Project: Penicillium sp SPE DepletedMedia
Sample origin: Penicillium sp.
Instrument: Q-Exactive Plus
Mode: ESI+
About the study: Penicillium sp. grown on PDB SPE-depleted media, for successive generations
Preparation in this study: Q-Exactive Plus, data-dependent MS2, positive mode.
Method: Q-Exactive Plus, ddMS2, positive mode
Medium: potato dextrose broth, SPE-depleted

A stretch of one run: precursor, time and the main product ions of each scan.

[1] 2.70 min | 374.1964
Peak m/z	height
119.0859	0.26
145.1013	0.25
147.0806	0.29
173.0963	0.51
268.1334	0.62
296.1284	1.00
310.1802	0.31
328.1909	0.26
338.1754	0.51
356.1859	0.40

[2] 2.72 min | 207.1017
Peak m/z	height
107.0497	0.17
133.0287	0.04
133.0651	0.06
147.0442	0.25
147.0806	0.04
151.0391	0.46
161.0962	1.00
173.1075	0.04
189.0911	0.59
207.1017	0.44

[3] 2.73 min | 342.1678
Peak m/z	height
114.0556	0.04
145.1011	0.08
147.0806	0.10
158.0449	0.07
163.0604	1.00
170.0815	0.05
173.0963	0.21
201.1277	0.06
229.1225	0.04
342.1678	0.47

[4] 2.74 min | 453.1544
Peak m/z	height
135.0442	0.16
137.0236	0.07
179.0341	0.22
191.1067	1.00
217.0495	0.09
221.0445	0.17
263.0551	0.07
321.1125	0.11
347.0909	0.07
365.1021	0.07

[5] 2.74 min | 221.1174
Peak m/z	height
121.0651	0.08
133.0649	0.08
147.0804	0.07
159.0805	0.06
160.0883	0.05
161.0598	0.49
161.0960	0.08
175.1118	1.00
203.1067	0.42
221.1169	0.06

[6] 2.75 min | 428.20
Peak m/z	height
136.0371	0.09
166.0476	0.14
175.0367	0.10
202.0476	0.15
219.0862	0.06
234.0740	0.11
249.0974	0.16
325.1413	0.67
396.1785	1.00
428.2048	0.21

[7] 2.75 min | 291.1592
Peak m/z	height
131.0493	0.44
173.0962	0.30
175.0391	1.00
185.0963	0.49
187.0755	0.24
201.0911	0.13
213.0911	0.39
227.1431	0.21
231.1017	0.28
255.1380	0.17

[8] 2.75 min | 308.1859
Peak m/z	height
131.0493	0.37
173.0962	0.22
175.0391	0.60
185.0963	0.23
187.0755	0.28
213.0911	0.48
227.1432	0.26
231.1018	1.00
255.1381	0.60
273.1486	0.68

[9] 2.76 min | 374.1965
Peak m/z	height
114.0553	0.25
119.0859	0.67
140.0343	0.21
145.1013	0.61
147.0806	0.62
158.0450	0.22
173.0963	1.00
201.1275	0.40
211.1119	0.25
268.1336	0.28

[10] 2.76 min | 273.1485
Peak m/z	height
131.0493	0.33
157.1013	0.07
171.0806	0.13
173.0963	0.35
175.0391	1.00
185.0963	0.52
187.0755	0.21
213.0911	0.20
227.1431	0.19
255.1380	0.07

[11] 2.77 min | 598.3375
Peak m/z	height
131.0493	0.07
173.0967	0.04
175.0389	0.08
187.0755	0.09
213.0910	0.09
227.1429	0.06
231.1017	0.46
255.1380	0.32
273.1485	1.00
291.1591	0.10

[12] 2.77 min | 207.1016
Peak m/z	height
107.0496	0.14
133.0287	0.04
133.0649	0.07
147.0442	0.24
147.0806	0.04
151.0392	0.47
161.0962	1.00
173.1074	0.04
189.0912	0.58
207.1017	0.41

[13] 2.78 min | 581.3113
Peak m/z	height
131.0494	0.32
173.0962	0.21
175.0391	0.47
185.0963	0.19
187.0757	0.24
213.0912	0.38
227.1430	0.24
231.1018	1.00
255.1382	0.63
273.1486	0.76

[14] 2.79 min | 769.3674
Peak m/z	height
180.0273	0.05
200.0685	0.04
202.0475	0.05
216.0635	0.24
257.1514	0.57
368.1834	0.15
396.1785	1.00

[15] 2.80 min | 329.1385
Peak m/z	height
135.0443	0.13
139.0392	1.00
173.0964	0.04
191.1068	0.80

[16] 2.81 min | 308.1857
Peak m/z	height
131.0493	0.39
173.0962	0.22
175.0390	0.61
185.0964	0.23
187.0754	0.30
213.0911	0.45
227.1430	0.24
231.1017	1.00
255.1380	0.60
273.1486	0.71

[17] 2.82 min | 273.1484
Peak m/z	height
131.0493	0.34
157.1012	0.07
171.0805	0.13
173.0962	0.35
175.0391	1.00
185.0962	0.53
187.0755	0.22
213.0911	0.21
227.1431	0.20
255.1380	0.07

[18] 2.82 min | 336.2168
Peak m/z	height
131.0491	0.29
173.0963	0.19
175.0390	0.57
187.0753	0.19
187.1116	0.15
213.0912	0.39
227.1426	0.20
231.1015	1.00
255.1384	0.67
273.1489	0.91

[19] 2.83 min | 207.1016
Peak m/z	height
107.0497	0.14
133.0286	0.04
133.0651	0.07
147.0443	0.23
147.0806	0.04
151.0392	0.46
161.0963	1.00
163.1120	0.04
189.0912	0.54
207.1018	0.44

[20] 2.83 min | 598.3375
Peak m/z	height
131.0492	0.06
175.0392	0.09
187.0761	0.06
187.1117	0.04
213.0917	0.09
227.1432	0.05
231.1019	0.42
255.1381	0.31
273.1487	1.00
291.1592	0.10

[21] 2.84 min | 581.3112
Peak m/z	height
131.0493	0.30
173.0967	0.17
175.0389	0.53
185.0968	0.19
187.0755	0.26
213.0909	0.40
227.1435	0.21
231.1017	1.00
255.1380	0.59
273.1483	0.75

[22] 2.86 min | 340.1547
Peak m/z	height
119.0859	0.33
145.1014	0.17
147.0806	1.00
171.0806	0.19
173.0963	0.44
201.0913	0.38
201.1276	0.27
211.1120	0.17
241.1227	0.16
251.1070	0.17

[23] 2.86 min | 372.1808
Peak m/z	height
91.0549	0.10
119.0859	1.00
131.0859	0.08
145.1013	0.12
147.0806	0.48
159.0805	0.07
168.0935	0.07
173.0962	0.14
173.1324	0.07
201.0915	0.08

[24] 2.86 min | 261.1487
Peak m/z	height
91.0550	0.13
119.0860	1.00
131.0859	0.16
145.1014	0.21
147.0807	0.23
148.0885	0.50
159.0807	0.10
173.0965	0.16
173.1327	0.24
201.1277	0.28

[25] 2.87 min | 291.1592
Peak m/z	height
131.0494	0.43
173.0963	0.28
175.0392	1.00
185.0964	0.49
187.0756	0.25
201.0913	0.11
213.0913	0.38
227.1432	0.22
231.1019	0.24
255.1385	0.17

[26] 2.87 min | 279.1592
Peak m/z	height
119.0860	0.96
139.0391	0.27
145.1016	0.28
147.0806	1.00
149.0236	0.48
159.0806	0.35
173.0965	0.40
173.1328	0.43
201.1277	0.53
211.1119	0.27

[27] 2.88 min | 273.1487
Peak m/z	height
131.0495	0.35
157.1014	0.07
171.0807	0.13
173.0964	0.37
175.0393	1.00
185.0964	0.52
187.0757	0.21
213.0914	0.19
227.1433	0.20
255.1379	0.07

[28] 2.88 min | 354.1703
Peak m/z	height
183.1170	0.49
195.1173	0.56
223.1125	0.99
233.1337	0.68
251.1066	0.45
251.1430	0.47
266.1542	0.48
276.1387	0.75
294.1491	1.00
304.1338	0.46

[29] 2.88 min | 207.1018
Peak m/z	height
107.0498	0.13
133.0291	0.04
133.0652	0.06
133.1016	0.03
147.0444	0.24
147.0806	0.05
151.0394	0.49
161.0965	1.00
189.0915	0.56
207.1021	0.46

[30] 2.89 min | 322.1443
Peak m/z	height
140.0345	0.92
147.0807	0.37
183.1174	0.35
211.1126	0.43
223.1127	0.52
251.1078	0.52
276.1390	0.51
294.1494	0.45
304.1339	0.68
322.1444	1.00

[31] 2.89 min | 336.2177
Peak m/z	height
131.0496	0.17
175.0399	0.24
213.0918	0.19
231.1014	0.53
233.1338	0.27
255.1388	0.37
261.1134	0.20
273.1492	0.52
276.1390	1.00
304.1338	0.36

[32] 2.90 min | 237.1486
Peak m/z	height
69.0707	0.36
105.0705	0.33
107.0497	1.00
117.0703	0.64
121.0653	0.32
131.0858	0.33
133.0651	0.79
145.0651	0.40
151.0756	0.45
159.0806	0.30

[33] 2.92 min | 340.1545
Peak m/z	height
119.0859	0.40
140.0344	0.19
145.1014	0.24
147.0806	1.00
171.0806	0.23
173.0963	0.45
201.0913	0.34
201.1276	0.33
211.1121	0.19
251.1070	0.19

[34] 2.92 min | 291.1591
Peak m/z	height
131.0494	0.45
173.0963	0.29
175.0392	1.00
185.0963	0.46
187.0756	0.25
201.0910	0.11
213.0912	0.41
227.1432	0.23
231.1019	0.23
255.1383	0.17

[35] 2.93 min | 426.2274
Peak m/z	height
107.0497	1.00
219.1019	0.07
229.0863	0.04
271.1331	0.24
289.1438	0.40
293.1169	0.05

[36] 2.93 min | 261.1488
Peak m/z	height
91.0549	0.13
119.0859	1.00
131.0858	0.19
145.1014	0.22
147.0806	0.22
148.0885	0.56
159.0805	0.11
173.0964	0.16
173.1326	0.26
201.1277	0.28

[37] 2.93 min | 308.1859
Peak m/z	height
131.0493	0.37
173.0963	0.25
175.0391	0.59
185.0961	0.28
187.0755	0.25
213.0911	0.47
227.1430	0.23
231.1017	1.00
255.1380	0.66
273.1486	0.76

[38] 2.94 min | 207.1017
Peak m/z	height
107.0497	0.14
133.0289	0.03
133.0649	0.07
145.0650	0.03
147.0442	0.23
147.0808	0.04
151.0392	0.46
161.0962	1.00
189.0912	0.52
207.1018	0.47

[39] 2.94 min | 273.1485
Peak m/z	height
131.0494	0.34
157.1014	0.08
171.0806	0.13
173.0963	0.36
175.0392	1.00
185.0963	0.53
187.0755	0.20
213.0912	0.20
227.1432	0.21
255.1381	0.07

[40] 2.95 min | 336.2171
Peak m/z	height
131.0497	0.27
173.0960	0.19
175.0392	0.43
187.0751	0.26
213.0909	0.31
227.1430	0.23
231.1013	1.00
255.1378	0.62
273.1483	0.78
276.1384	0.36

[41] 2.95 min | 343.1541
Peak m/z	height
69.0343	0.07
135.0442	0.15
153.0547	0.46
191.1068	1.00

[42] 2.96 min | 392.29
Peak m/z	height
57.0708	0.12
71.0864	0.16
119.0859	0.16
120.0891	0.09
147.0807	0.11
148.0841	0.07
149.0236	1.00
150.0269	0.48
173.0966	0.06
243.1021	0.05

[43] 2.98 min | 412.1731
Peak m/z	height
82.0272	0.12
123.0292	0.07
145.0259	0.08
146.0339	0.20
190.0475	0.37
204.0630	0.14
216.0635	0.25
232.0584	0.10
233.0657	0.20
412.1729	1.00

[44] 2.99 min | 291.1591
Peak m/z	height
131.0493	0.42
171.0806	0.11
173.0962	0.29
175.0391	1.00
185.0962	0.48
187.0755	0.24
213.0911	0.38
227.1432	0.20
231.1018	0.24
255.1378	0.16

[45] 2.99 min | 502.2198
Peak m/z	height
198.0526	0.27
212.0683	0.17
240.0632	0.70
265.0717	0.09
268.0589	0.07
280.0946	0.25
292.0943	0.08
295.1181	0.13
323.1122	0.13
502.2200	1.00

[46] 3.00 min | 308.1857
Peak m/z	height
131.0493	0.40
173.0962	0.24
175.0390	0.62
185.0963	0.22
187.0754	0.28
213.0910	0.51
227.1432	0.23
231.1017	1.00
255.1381	0.55
273.1485	0.68

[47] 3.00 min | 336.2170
Peak m/z	height
131.0494	0.26
175.0391	0.35
185.0966	0.16
187.0751	0.22
213.0912	0.31
227.1426	0.21
231.1018	1.00
255.1376	0.53
273.1489	0.75
276.1379	0.21

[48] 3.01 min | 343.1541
Peak m/z	height
69.0342	0.06
135.0442	0.14
153.0547	0.45
191.1067	1.00

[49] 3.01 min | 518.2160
Peak m/z	height
256.0586	0.03
284.0521	0.06
306.0734	0.11
321.0969	0.53
322.1044	0.08
324.0847	0.27
338.0982	0.05
339.1074	0.45
500.2046	1.00
518.2154	0.47

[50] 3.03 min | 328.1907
Peak m/z	height
57.0344	0.08
113.0965	0.11
126.0552	0.13
145.1013	0.25
147.0805	0.24
156.1021	0.26
173.0963	1.00
175.1119	0.23
183.1169	0.09
211.1118	0.12

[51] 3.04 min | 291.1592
Peak m/z	height
131.0494	0.47
173.0963	0.30
175.0391	1.00
185.0964	0.51
187.0757	0.24
201.0912	0.10
213.0912	0.36
227.1431	0.22
231.1018	0.26
255.1379	0.18

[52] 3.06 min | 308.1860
Peak m/z	height
131.0493	0.38
173.0965	0.23
175.0392	0.63
185.0964	0.25
187.0755	0.29
213.0913	0.44
227.1428	0.26
231.1019	1.00
255.1383	0.61
273.1485	0.70

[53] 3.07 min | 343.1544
Peak m/z	height
69.0344	0.06
135.0443	0.15
153.0548	0.44
191.1068	1.00

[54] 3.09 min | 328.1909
Peak m/z	height
113.0965	0.10
126.0552	0.14
145.1013	0.38
147.0805	0.22
156.1021	0.22
173.0962	1.00
175.1118	0.25
183.1169	0.14
211.1119	0.12
229.1224	0.10

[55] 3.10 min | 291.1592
Peak m/z	height
107.0497	0.10
131.0493	0.44
173.0962	0.26
175.0391	1.00
185.0962	0.46
187.0755	0.21
213.0912	0.36
227.1431	0.23
231.1017	0.25
255.1381	0.14

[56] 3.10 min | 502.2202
Peak m/z	height
198.0530	0.06
240.0631	0.30
268.0577	0.31
295.1191	0.08
305.1017	0.17
306.1101	0.13
308.0893	0.27
322.1048	0.10
323.1129	1.00
502.2203	0.73

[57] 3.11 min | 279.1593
Peak m/z	height
81.0706	0.05
127.0392	0.17
139.0391	1.00
149.0234	0.28
153.0547	0.07
165.0549	0.07
177.1273	0.08
235.1328	0.24
261.1487	0.06
279.1599	0.05

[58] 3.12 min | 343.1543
Peak m/z	height
69.0343	0.06
115.0757	0.04
135.0442	0.15
153.0547	0.50
191.1067	1.00

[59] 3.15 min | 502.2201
Peak m/z	height
200.0683	0.59
201.0764	0.26
202.0474	0.66
216.0633	0.52
242.0789	0.35
257.1512	0.62
323.1131	1.00
380.1448	0.25
396.1782	0.82
502.2198	0.85

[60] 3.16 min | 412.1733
Peak m/z	height
65.9584	0.14
82.0270	0.10
151.0241	0.09
178.0109	0.16
190.0479	0.17
204.0629	0.14
216.0631	0.26
232.0578	0.09
233.0659	0.23
412.1727	1.00
